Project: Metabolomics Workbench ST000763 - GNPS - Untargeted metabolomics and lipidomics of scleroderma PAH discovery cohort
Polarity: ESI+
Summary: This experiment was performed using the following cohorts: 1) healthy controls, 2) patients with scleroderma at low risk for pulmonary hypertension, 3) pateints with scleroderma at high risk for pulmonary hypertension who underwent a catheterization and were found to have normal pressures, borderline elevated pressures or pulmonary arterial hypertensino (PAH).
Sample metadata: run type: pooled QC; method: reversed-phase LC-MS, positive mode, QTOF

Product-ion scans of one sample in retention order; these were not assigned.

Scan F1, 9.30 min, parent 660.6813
252.2687(8.59)
264.2690(100.00)
282.2771(13.34)
292.3008(12.94)
310.3137(2.74)
369.3525(10.75)
370.3529(13.30)
371.3602(12.40)
387.3634(18.48)
396.4245(4.36)
630.6587(6.89)
642.6437(73.39)
643.6042(10.91)
658.5444(2.64)

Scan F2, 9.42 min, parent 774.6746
88.1141(10.17)
111.0914(0.68)
184.0717(1.15)
236.2305(1.92)
264.2702(1.35)
490.4473(0.57)
492.4727(2.58)
500.4846(2.52)
501.3996(2.12)
518.4999(6.68)
520.5142(2.94)
521.4584(1.18)
535.4568(1.19)
535.4764(0.80)
546.5081(1.21)
546.5336(0.60)
547.4902(1.01)
689.5477(1.70)
689.5878(3.03)
689.6191(0.90)
709.4624(0.69)
712.5447(0.69)
715.4619(1.15)
739.7084(1.64)
756.7343(3.55)
757.6406(0.71)
757.6776(1.18)
774.6746(100.00)

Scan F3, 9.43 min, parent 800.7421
88.1124(1.83)
184.0692(1.63)
236.2341(2.76)
264.2710(15.51)
299.2669(1.72)
392.2846(2.82)
393.2961(3.17)
479.4128(6.98)
481.4239(5.31)
501.3654(1.82)
502.4988(13.51)
505.4203(1.42)
518.5014(4.98)
520.5029(4.12)
522.5193(1.77)
527.4031(1.66)
543.4363(2.59)
559.4770(1.50)
561.5008(1.56)
583.4703(2.84)
589.5157(2.52)
599.4949(3.84)
715.5864(3.75)
717.5958(2.42)
718.6018(37.58)
782.7377(100.00)
783.6357(2.28)
800.7442(42.48)

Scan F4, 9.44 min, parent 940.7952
201.1639(1.10)
267.2123(2.49)
285.2206(6.76)
339.2905(2.20)
577.5173(9.63)
601.5090(1.69)
603.5329(46.19)
605.5471(2.81)
621.4883(3.39)
623.5013(16.43)
625.5216(3.10)
641.5111(1.48)
649.5190(1.35)
839.7104(1.40)
887.7498(1.52)
905.7573(100.00)
922.7806(1.99)
923.7628(3.01)
940.7913(88.18)

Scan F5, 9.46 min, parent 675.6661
360.3520(14.04)
616.1794(1.91)
640.6288(100.00)
658.6438(2.23)
675.6649(16.49)

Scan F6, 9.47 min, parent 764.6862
102.1290(3.63)
237.2218(0.92)
465.3940(14.26)
467.4082(6.05)
490.3974(0.69)
491.4066(1.98)
493.4256(32.50)
495.4409(0.79)
496.4405(0.54)
519.4429(10.94)
521.4573(15.01)
547.4710(28.54)
575.5016(7.80)
579.5364(4.33)
729.6301(0.51)
747.6484(2.07)
764.6771(100.00)

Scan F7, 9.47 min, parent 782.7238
88.1134(25.49)
184.0745(4.64)
440.4081(0.59)
495.4242(0.70)
509.3966(0.55)
522.4683(0.96)
523.4697(1.35)
551.5056(14.01)
579.5468(1.11)
722.6445(0.57)
723.4960(0.90)
747.6272(1.70)
765.6477(0.63)
782.7175(100.00)

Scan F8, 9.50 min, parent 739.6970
183.1760(1.78)
239.2380(1.85)
265.2534(1.99)
266.2568(1.44)
438.3679(2.78)
439.3795(59.64)
440.3842(94.09)
465.3956(54.53)
466.3995(100.00)
467.4120(13.16)
468.4145(22.46)
493.4251(19.69)
494.4308(38.15)
495.4414(3.50)
496.4449(8.71)
521.4581(29.50)
522.4622(79.18)
523.4731(4.04)
524.4775(9.56)
549.4879(14.35)
550.4930(45.60)
551.5089(1.63)
552.5045(8.50)
577.5203(17.85)
578.5245(72.93)
722.6412(7.06)
737.3027(2.24)

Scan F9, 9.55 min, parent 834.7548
88.1136(35.06)
521.4568(1.57)
535.4329(0.66)
547.4755(3.07)
549.4888(5.07)
561.4568(0.82)
575.5044(21.35)
577.5205(3.99)
603.5347(10.97)
817.6907(1.88)
832.0901(0.76)
834.7491(100.00)

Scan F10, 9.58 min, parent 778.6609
193.0154(1.58)
209.0115(2.50)
221.0480(15.11)
237.0422(2.57)
461.2940(5.80)
473.3283(24.17)
479.4108(2.40)
481.4294(2.09)
489.3255(2.99)
491.3453(2.54)
505.4199(1.73)
507.4395(2.38)
519.4410(1.50)
535.4625(1.31)
547.4662(1.35)
575.5119(3.85)
576.5097(1.90)
577.5272(1.18)
713.5752(3.63)
725.6124(9.66)
725.7097(1.63)
731.5904(3.45)
741.2493(1.44)
743.6193(91.50)
760.6419(1.51)
760.7481(6.12)
761.6373(12.21)
778.6614(100.00)

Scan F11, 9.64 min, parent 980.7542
281.0495(2.26)
291.2313(8.27)
341.0207(1.66)
347.2586(1.48)
355.0650(1.47)
356.0669(1.25)
429.0896(3.12)
430.0885(1.59)
503.1091(2.90)
504.1025(1.39)
655.4932(9.64)
821.6714(1.76)
822.6687(3.99)
895.6547(1.41)
895.6815(1.96)
895.7354(1.77)
898.7016(10.62)
922.6938(1.98)
945.8026(1.37)
963.7268(100.00)
980.7460(61.47)

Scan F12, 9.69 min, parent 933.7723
59.0629(22.29)
848.6819(100.00)
898.7854(5.57)

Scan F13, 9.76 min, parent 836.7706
88.1138(40.67)
521.4506(0.57)
532.7444(0.92)
533.7465(0.59)
549.4876(9.06)
551.5037(0.53)
563.4670(1.36)
575.5022(1.68)
577.5176(31.86)
605.5521(1.10)
612.8823(0.63)
819.7039(1.13)
834.0906(1.03)
836.7632(100.00)

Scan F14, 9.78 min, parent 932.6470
88.1131(2.41)
102.1264(1.05)
585.4606(1.43)
586.5137(1.63)
587.5046(1.23)
593.4462(1.23)
599.4770(0.83)
610.4747(0.83)
611.4933(2.01)
612.5077(1.46)
613.5007(0.94)
631.4782(1.06)
645.5656(0.86)
771.6390(4.43)
771.6606(1.37)
847.6767(73.58)
849.6464(0.98)
850.6752(2.98)
872.7329(1.00)
873.6391(2.74)
874.6938(24.08)
888.6772(1.38)
897.7654(1.64)
914.8386(3.64)
915.6931(1.53)
915.7372(4.12)
926.7239(0.77)
932.6537(100.00)

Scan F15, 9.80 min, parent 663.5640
88.1137(7.42)
102.1274(6.24)
102.1336(3.06)
121.1018(3.03)
123.1184(2.44)
135.1195(2.56)
147.1225(2.00)
161.1367(5.59)
167.1055(4.27)
189.1639(3.03)
215.1842(2.42)
259.2400(3.55)
277.2104(4.58)
295.2254(16.76)
366.3134(2.11)
369.3516(100.00)
383.1404(4.85)
439.1909(3.46)
439.2132(4.61)
495.2710(31.49)
551.3206(24.84)
551.3445(15.51)
562.3784(6.25)
562.4058(21.26)
576.4224(46.46)
607.3847(17.83)
607.4049(15.31)
663.5648(23.50)

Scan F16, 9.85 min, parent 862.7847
88.1139(38.53)
313.2748(0.57)
547.4728(0.98)
549.4893(6.05)
551.5050(2.82)
563.4673(0.72)
565.4813(0.62)
575.5032(17.71)
577.5194(13.50)
589.4823(1.50)
603.5308(6.34)
845.7177(3.58)
860.0249(0.54)
862.7788(100.00)

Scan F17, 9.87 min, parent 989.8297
88.1135(10.87)
89.1174(0.93)
619.6115(1.10)
678.5396(0.61)
807.7150(0.50)
822.5074(1.35)
823.6878(1.68)
824.6481(1.52)
825.6505(0.51)
825.6731(1.86)
825.6962(1.10)
849.6909(0.51)
864.5499(0.52)
873.7039(0.52)
908.5042(2.21)
908.5460(2.34)
924.5319(0.71)
929.6330(1.96)
929.7202(1.61)
954.6238(0.54)
954.8558(0.73)
972.6116(1.65)
972.6589(0.64)
989.8369(100.00)

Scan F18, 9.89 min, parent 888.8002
88.1132(36.69)
339.2875(0.54)
571.4728(0.55)
573.4863(1.38)
575.5035(19.23)
577.5187(28.59)
589.4805(1.91)
591.5016(0.76)
601.5193(14.60)
603.5343(8.36)
615.4957(1.66)
871.7392(10.18)
885.9442(0.67)
888.7920(100.00)

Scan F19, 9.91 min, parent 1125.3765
88.1128(21.15)
89.1104(1.33)
89.1191(0.89)
184.0757(1.27)
219.1716(1.85)
219.1851(2.32)
744.4715(3.84)
849.6773(2.74)
849.7040(1.37)
873.6814(9.71)
899.6921(2.82)
899.7302(4.69)
949.7130(12.54)
949.7491(2.89)
975.6979(4.40)
1107.6207(4.69)
1125.3741(100.00)

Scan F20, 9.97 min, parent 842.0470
69.0733(22.66)
88.1133(75.70)
102.1323(55.13)
233.1944(31.24)
521.4540(62.27)
523.4557(15.59)
547.4691(47.86)
551.5005(64.03)
552.5119(64.08)
577.5094(49.14)
577.5382(32.77)
597.4771(100.00)
740.9839(92.81)
743.0090(68.16)
789.3387(38.30)
823.8051(78.27)

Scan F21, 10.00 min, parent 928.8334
74.0982(0.80)
88.1135(2.51)
102.1285(22.92)
593.2637(0.53)
646.4837(0.53)
647.4885(0.54)
648.6330(1.90)
791.5483(0.51)
817.5071(0.90)
863.5797(0.68)
893.6448(0.71)
910.8503(1.54)
911.7261(2.60)
926.7219(0.68)
928.8272(100.00)

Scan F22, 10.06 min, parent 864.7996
88.1133(37.79)
549.4839(1.03)
551.5021(2.37)
575.5028(0.55)
577.5186(11.02)
584.4708(0.58)
591.4993(0.65)
605.5465(1.83)
847.7346(1.14)
862.0200(1.09)
864.7947(100.00)

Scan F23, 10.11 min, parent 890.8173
88.1136(50.83)
575.5036(4.58)
577.5189(17.13)
591.4980(0.61)
603.5352(5.57)
605.5480(0.89)
617.5136(0.87)
873.7446(3.96)
887.9677(1.59)
890.8109(100.00)

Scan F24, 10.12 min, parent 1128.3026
207.0344(1.15)
221.0854(2.31)
266.9942(0.51)
281.0519(3.07)
295.1010(1.63)
341.0187(1.84)
355.0693(10.06)
369.1364(0.80)
415.0321(0.78)
429.0897(10.14)
503.1091(2.96)
577.0943(0.50)
577.1285(0.70)
873.2104(0.62)
1095.2460(0.75)
1111.2778(1.68)
1111.3169(1.23)
1124.7382(0.59)
1128.3118(100.00)

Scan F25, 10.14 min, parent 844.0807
313.2693(10.27)
545.4828(20.32)
547.4807(13.57)
573.4669(41.66)
573.4852(34.72)
577.5161(6.97)
825.6862(100.00)
825.7645(25.00)
826.6652(25.01)
826.8032(8.34)

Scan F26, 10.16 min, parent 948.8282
263.2387(2.71)
295.2440(3.26)
313.2537(8.82)
315.2687(3.55)
337.2755(6.50)
339.2902(5.65)
573.4927(4.31)
575.4980(2.83)
599.5029(41.25)
601.5198(78.81)
602.5215(2.85)
603.5318(4.34)
625.5201(7.34)
626.5227(4.31)
627.5314(8.52)
649.5206(75.36)
651.5358(100.00)
653.5514(10.68)
677.5518(3.69)
913.7666(6.17)
931.7776(91.97)
945.7613(3.26)

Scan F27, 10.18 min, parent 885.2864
264.2701(16.93)
563.5042(57.34)
564.5071(49.38)
573.4850(13.10)
575.4991(35.63)
576.5094(14.44)
577.5129(13.17)
580.8295(45.43)
581.8352(22.64)
585.4872(16.14)
586.4859(19.03)
587.5109(10.83)
588.5046(13.72)
589.5174(15.19)
590.5190(16.23)
597.4847(13.45)
599.5012(27.16)
600.4978(17.30)
601.5200(15.71)
611.4991(12.24)
612.8825(22.20)
613.8887(11.09)
625.5161(11.61)
855.7457(13.58)
866.8292(35.73)
867.8369(53.61)
868.7455(47.92)
885.2883(100.00)

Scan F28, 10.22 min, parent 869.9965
88.1114(16.30)
89.1176(15.77)
90.1154(1.76)
237.2488(8.58)
265.2739(6.04)
317.2487(6.61)
523.4799(16.99)
550.4982(13.07)
551.5104(30.51)
552.5085(21.82)
572.5561(17.77)
572.5764(4.44)
574.4861(17.80)
579.5258(4.47)
588.5955(13.51)
588.6100(4.50)
599.5101(100.00)
600.5236(13.64)
851.7880(10.83)

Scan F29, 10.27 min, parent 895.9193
88.1136(100.00)
89.1160(41.98)
116.1444(14.99)
578.5259(5.56)
579.5294(6.61)
580.5222(4.39)
591.8184(4.19)
593.8345(4.05)
598.5035(5.09)
598.5953(5.30)
827.7058(9.56)
827.7416(3.75)
830.6631(7.17)
860.7014(5.92)

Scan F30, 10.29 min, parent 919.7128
88.1134(100.00)
89.1167(10.73)
576.5091(2.70)
578.5239(2.35)
603.5310(4.94)
604.5389(10.58)
903.7454(2.08)
919.7141(83.72)

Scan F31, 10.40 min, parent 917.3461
610.8700(1.18)
610.9252(1.24)
611.8801(20.92)
612.8843(100.00)
613.8913(76.71)
614.8961(13.46)
914.4125(1.97)
917.3437(98.10)

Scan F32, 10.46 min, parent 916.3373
577.5199(1.01)
599.4993(1.13)
601.5191(1.81)
603.5328(1.82)
605.5489(1.01)
610.8734(3.92)
611.8792(39.04)
612.8866(34.30)
613.8878(14.92)
614.8907(1.56)
616.5390(0.64)
627.5345(1.16)
897.8709(0.67)
899.7894(0.52)
916.3402(100.00)

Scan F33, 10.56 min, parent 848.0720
547.4826(4.81)
549.4692(14.45)
549.4874(4.82)
550.4929(14.46)
550.5151(4.82)
551.5041(36.20)
574.4899(34.47)
575.5083(100.00)
577.4961(4.94)
577.5276(14.81)
602.5051(15.13)
602.5560(15.13)
603.5508(5.05)
830.7392(23.70)

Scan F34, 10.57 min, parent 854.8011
524.4923(0.62)
525.4677(0.53)
551.4976(2.30)
552.5065(6.45)
553.5107(11.39)
554.5145(13.39)
555.5129(7.25)
577.5234(1.19)
578.5248(6.10)
579.5272(16.70)
580.5272(27.25)
581.5319(16.04)
582.5421(0.85)
583.5587(0.75)
606.5495(1.02)
609.5646(1.09)
837.7816(0.89)
854.7991(100.00)

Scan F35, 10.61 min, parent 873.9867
263.2376(4.00)
265.2744(3.24)
369.3560(7.93)
551.5087(5.35)
552.5018(4.01)
573.4868(19.65)
574.4894(29.44)
574.5853(16.60)
575.5004(51.64)
576.5078(100.00)
576.6122(8.88)
577.5058(10.03)
577.5295(4.67)
578.5198(22.81)
578.5516(3.42)
599.4971(23.68)
600.5080(74.82)
601.5092(13.72)
602.5066(17.81)
602.5337(7.69)
603.5278(4.66)
603.5546(3.50)
786.6007(5.59)
838.7459(5.22)
856.7496(36.66)
856.7894(10.55)
856.8311(10.41)
856.8657(8.33)

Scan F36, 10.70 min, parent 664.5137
88.1148(1.09)
102.1278(1.79)
135.1225(1.94)
161.1338(2.72)
189.1622(1.07)
203.1725(1.00)
229.1988(1.97)
233.2325(1.31)
257.2297(1.18)
259.2457(2.64)
273.2599(1.52)
367.3351(6.19)
368.1762(1.17)
369.3525(100.00)
377.2460(2.32)
496.2676(1.53)
552.3327(1.80)
562.4006(1.09)
563.3992(1.38)
563.4190(2.33)
577.4072(4.67)
577.4269(2.54)
608.3951(2.38)
608.4232(1.51)
629.5361(11.36)
647.5327(1.25)
647.7058(1.64)

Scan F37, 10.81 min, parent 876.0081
575.5061(39.20)
576.5067(88.84)
577.5182(39.71)
578.5228(81.89)
601.5190(36.11)
602.5231(100.00)
603.5338(8.05)
604.5397(10.58)
840.7584(2.95)
858.7583(20.07)
858.8028(2.91)

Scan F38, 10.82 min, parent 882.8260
551.5005(2.11)
552.5030(6.93)
553.5071(5.90)
577.5150(2.85)
578.5285(2.40)
579.5277(7.46)
580.5343(9.55)
581.5347(10.26)
582.5474(7.40)
583.5488(4.90)
599.5058(0.54)
600.5056(0.54)
605.5511(2.29)
606.5413(1.65)
607.5616(7.33)
608.5620(13.78)
609.5687(14.60)
610.5643(0.63)
636.6068(0.84)
637.5979(0.70)
882.8295(100.00)

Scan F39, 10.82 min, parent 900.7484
263.2382(1.74)
339.2854(2.11)
575.5048(2.04)
577.5157(7.21)
599.5009(9.33)
600.5084(2.21)
601.5192(100.00)
602.5189(2.67)
603.5338(59.58)
605.5547(2.05)
627.5364(6.61)
629.5594(2.06)
883.7721(23.72)

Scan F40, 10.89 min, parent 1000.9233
88.1136(11.62)
579.5319(5.60)
579.5499(2.82)
689.6415(2.19)
791.8094(0.60)
866.8172(20.18)
983.8317(3.30)
1000.9243(100.00)

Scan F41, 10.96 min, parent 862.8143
561.5229(9.18)
563.5388(70.41)
565.5552(48.61)
575.5038(10.58)
577.5186(13.11)
589.5552(97.85)
591.5700(5.62)
603.5336(6.57)
617.5844(1.53)
845.7932(18.20)
862.8200(100.00)

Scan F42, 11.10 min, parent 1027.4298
434.1957(1.23)
616.9344(1.95)
633.9264(11.22)
633.9506(5.61)
634.9328(77.64)
635.9244(6.86)
635.9433(4.46)
759.0261(3.61)
760.0119(14.18)
760.9968(3.80)
902.3474(0.98)
902.3678(1.77)
925.8630(1.79)
926.8070(2.39)
926.8199(4.19)
1010.9044(4.06)
1027.4321(100.00)

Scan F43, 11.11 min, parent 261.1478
88.1125(17.31)
98.9772(85.76)
99.9823(31.60)
140.0018(49.88)
140.9851(25.02)
141.0028(37.55)
142.0302(18.84)
158.9963(33.22)
159.0248(6.64)
159.0351(9.97)
159.9981(20.00)
160.0350(100.00)
201.0670(78.42)
201.1851(14.95)

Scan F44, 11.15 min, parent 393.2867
57.0746(3.69)
71.0875(4.98)
72.0921(2.35)
88.1109(1.30)
113.1340(2.51)
114.1372(3.90)
121.0272(3.36)
122.0344(1.75)
149.0224(100.00)
150.0264(92.87)
151.0276(57.08)
167.0333(12.16)
168.0374(13.10)
169.0396(8.95)
255.9075(1.40)
262.1549(2.41)
263.1536(2.36)
272.9366(1.20)
279.1554(2.13)
280.1618(9.31)
281.1653(12.16)
310.1850(2.69)
315.9293(1.94)
332.9517(2.92)
332.9711(1.39)
333.2247(1.39)
393.2924(92.48)

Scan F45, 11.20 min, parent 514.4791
88.1134(83.84)
102.1284(7.93)
116.1426(4.00)
413.2565(16.38)
479.2406(3.75)
479.2654(6.56)
497.3793(3.82)
514.4760(100.00)

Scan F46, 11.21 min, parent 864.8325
369.3444(2.78)
535.5097(2.65)
551.5038(3.22)
563.5372(21.18)
564.5133(1.36)
565.5516(83.21)
577.5133(22.49)
579.5333(3.95)
590.5463(1.57)
591.5676(100.00)
593.5550(1.86)
593.5829(10.59)
605.5475(4.64)
619.5999(4.46)
621.6053(1.14)
647.6400(3.01)
675.6820(1.19)
782.5534(3.52)
787.6511(1.28)
815.8648(1.31)
829.7269(1.65)
829.8751(1.37)
847.7302(2.11)
847.7830(3.11)
847.8159(14.76)

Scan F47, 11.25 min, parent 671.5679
135.1160(1.47)
147.1168(2.24)
149.1324(1.26)
161.1322(2.62)
175.1485(1.40)
203.1788(1.04)
243.2102(1.57)
244.2145(1.15)
259.2415(1.02)
288.2792(1.01)
303.2296(1.18)
369.3519(68.80)
370.3553(100.00)
671.5726(31.01)

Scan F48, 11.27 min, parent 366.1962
88.1138(52.73)
102.1289(1.77)
139.0135(1.03)
201.0467(9.83)
265.1592(2.37)
279.0933(100.00)
284.2937(1.47)
307.1740(2.04)
314.9354(3.88)
331.2541(5.04)
349.2671(4.36)

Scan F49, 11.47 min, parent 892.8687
262.2564(1.12)
323.0965(6.46)
369.3558(2.41)
521.4444(1.47)
549.4891(3.84)
563.5370(2.10)
575.3756(6.66)
575.3967(2.69)
577.5208(5.32)
591.5699(9.53)
592.5460(2.27)
593.5355(1.68)
593.5841(40.48)
603.4124(1.22)
605.5468(3.32)
612.6091(1.75)
619.6030(45.14)
621.6154(11.08)
647.6293(10.09)
675.6603(2.84)
799.6182(1.72)
815.6335(4.40)
827.6614(39.62)
845.6738(3.78)
857.7067(40.09)
875.7189(9.59)
875.8429(10.45)
892.8604(100.00)

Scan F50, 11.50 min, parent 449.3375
59.0633(42.04)
88.1138(2.08)
102.1283(5.69)
284.9674(0.64)
306.1556(0.75)
348.3217(1.07)
350.3470(1.12)
362.2208(0.95)
366.1743(0.55)
366.2033(1.00)
366.2576(0.96)
367.1804(0.55)
368.3369(0.73)
389.1010(1.04)
414.3024(0.68)
431.2024(0.89)
431.2625(0.79)
449.3434(100.00)

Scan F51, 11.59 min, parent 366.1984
88.1130(76.03)
102.1264(2.15)
149.0217(1.01)
195.1174(1.34)
201.0463(10.28)
223.1064(1.64)
240.1750(1.11)
257.2123(2.08)
263.0215(1.60)
265.1618(1.46)
278.9063(1.05)
279.0933(100.00)
279.1819(2.50)
282.1401(1.35)
282.1877(1.05)
305.9880(1.10)
306.1573(1.57)
313.2504(1.70)
324.1958(2.66)
331.2458(3.22)
331.2682(1.06)
349.2319(1.34)
349.2626(1.25)
349.2929(1.51)
349.3115(1.30)
366.1996(30.57)
